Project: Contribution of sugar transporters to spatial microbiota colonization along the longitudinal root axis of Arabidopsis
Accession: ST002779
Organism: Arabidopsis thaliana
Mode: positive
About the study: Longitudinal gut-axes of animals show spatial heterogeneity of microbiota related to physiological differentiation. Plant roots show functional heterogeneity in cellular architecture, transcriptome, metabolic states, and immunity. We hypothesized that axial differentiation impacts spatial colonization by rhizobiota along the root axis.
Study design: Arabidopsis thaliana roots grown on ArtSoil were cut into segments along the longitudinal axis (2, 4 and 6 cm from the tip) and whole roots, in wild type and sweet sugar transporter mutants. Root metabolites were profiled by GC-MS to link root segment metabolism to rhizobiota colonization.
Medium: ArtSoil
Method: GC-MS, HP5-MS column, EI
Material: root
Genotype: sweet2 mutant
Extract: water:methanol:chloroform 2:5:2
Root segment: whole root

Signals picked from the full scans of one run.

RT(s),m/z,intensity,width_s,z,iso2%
966,117.0,6.7e3,10,-,-
966,221.0,3.2e3,4,-,-
966,271.1,5.7e3,2,1,-
966,243.1,5.6e3,2,-,-
966,331.1,3.6e3,4,-,-
966,332.1,2.1e3,2,-,-
966,169.0,6.9e3,2,1,-
966,305.1,4.5e3,4,-,-
966,231.0,3.3e3,3,-,-
966,229.1,2.7e3,5,-,-
966,245.1,2.6e3,2,-,-
966,203.1,2.4e3,3,-,-
967,191.1,2.1e4,2,1,9
967,89.0,3.7e3,3,-,-
968,85.0,3.0e3,3,-,-
969,288.1,3.4e3,2,-,-
970,319.1,3.5e3,2,1,-
974,72.1,4.5e3,3,-,-
974,382.1,3.8e3,2,-,-
974,119.0,2.6e3,3,-,-
974,113.0,2.1e3,3,-,-
974,229.1,2.1e3,2,-,-
974,131.0,1.6e4,5,-,-
974,293.1,1.4e4,2,1,-
974,441.2,1.1e4,2,1,25
974,143.0,9.7e3,2,1,-
974,189.0,9.4e3,2,-,-
974,456.2,8.8e3,2,1,22
974,343.1,8.3e3,2,1,-
974,206.1,7.7e3,3,-,-
974,190.1,6.8e3,2,-,-
974,177.0,6.7e3,2,1,17
974,419.2,6.2e3,2,1,25
974,230.1,6.0e3,2,-,-
974,161.0,6.0e3,2,1,-
974,231.1,4.8e3,2,-,-
974,215.0,4.4e3,2,-,-
974,101.0,3.6e3,3,-,-
974,277.1,2.7e3,2,-,-
974,345.1,2.5e3,2,1,-
974,271.1,2.5e3,2,1,21
974,201.0,2.4e3,2,-,-
974,331.1,2.3e3,3,-,-
974,407.2,2.1e3,2,1,20
975,393.2,1.7e4,2,1,25
975,434.2,1.5e4,2,1,10
975,507.3,1.3e4,2,1,28
975,243.1,7.2e3,2,1,-
975,203.1,5.4e3,2,-,-
975,157.0,5.3e3,2,-,-
975,175.0,3.2e3,2,-,-
975,145.0,3.0e3,3,-,-
975,245.1,2.7e3,4,-,-
975,392.1,2.2e3,2,-,-
975,81.0,2.2e3,3,-,-
975,163.0,2.5e3,3,-,-
975,417.1,3.7e3,3,-,-
975,279.0,2.9e3,3,-,-
975,269.0,2.2e3,2,-,-
975,327.0,5.4e3,2,1,-
976,295.1,7.7e3,2,-,-
976,401.0,6.7e3,2,1,28
976,430.1,6.5e3,2,-,-
976,342.0,5.0e3,2,-,-
976,431.1,4.1e3,2,-,-
976,296.1,2.9e3,2,-,-
976,429.1,1.4e4,2,-,-
976,341.0,1.3e4,2,-,-
976,415.0,9.5e3,2,1,-
976,503.2,7.2e3,2,1,-
976,325.0,4.2e3,2,1,-
976,460.9,3.4e3,1,1,-
976,399.0,3.2e3,2,1,-
976,505.1,2.6e3,2,1,-
976,535.0,2.4e3,2,1,-
976,339.0,2.2e3,1,-,-
976,358.1,1.4e4,2,1,8
976,232.1,1.8e4,2,-,-
976,233.1,5.2e3,2,-,-
981,145.0,2.2e3,2,-,-
981,117.0,6.2e3,2,-,-
981,327.2,5.6e3,2,1,-
981,132.0,3.6e3,2,-,-
984,169.0,2.1e3,2,-,-
985,361.2,6.2e3,2,1,16
986,157.0,5.2e3,2,-,-
986,229.1,3.4e3,2,-,-
986,217.1,1.5e4,3,1,11
986,103.0,1.0e4,3,1,-
986,129.0,5.3e3,3,-,-
986,89.0,3.6e3,2,-,-
986,262.1,3.5e3,2,-,-
986,97.0,2.8e3,2,-,-
986,83.0,2.7e3,2,-,-
986,84.0,2.5e3,3,-,-
986,327.3,1.4e4,2,1,10
986,204.0,3.9e3,4,-,-
986,189.0,2.2e3,4,-,-
988,357.1,3.0e3,2,-,-
989,290.1,7.9e3,2,1,28
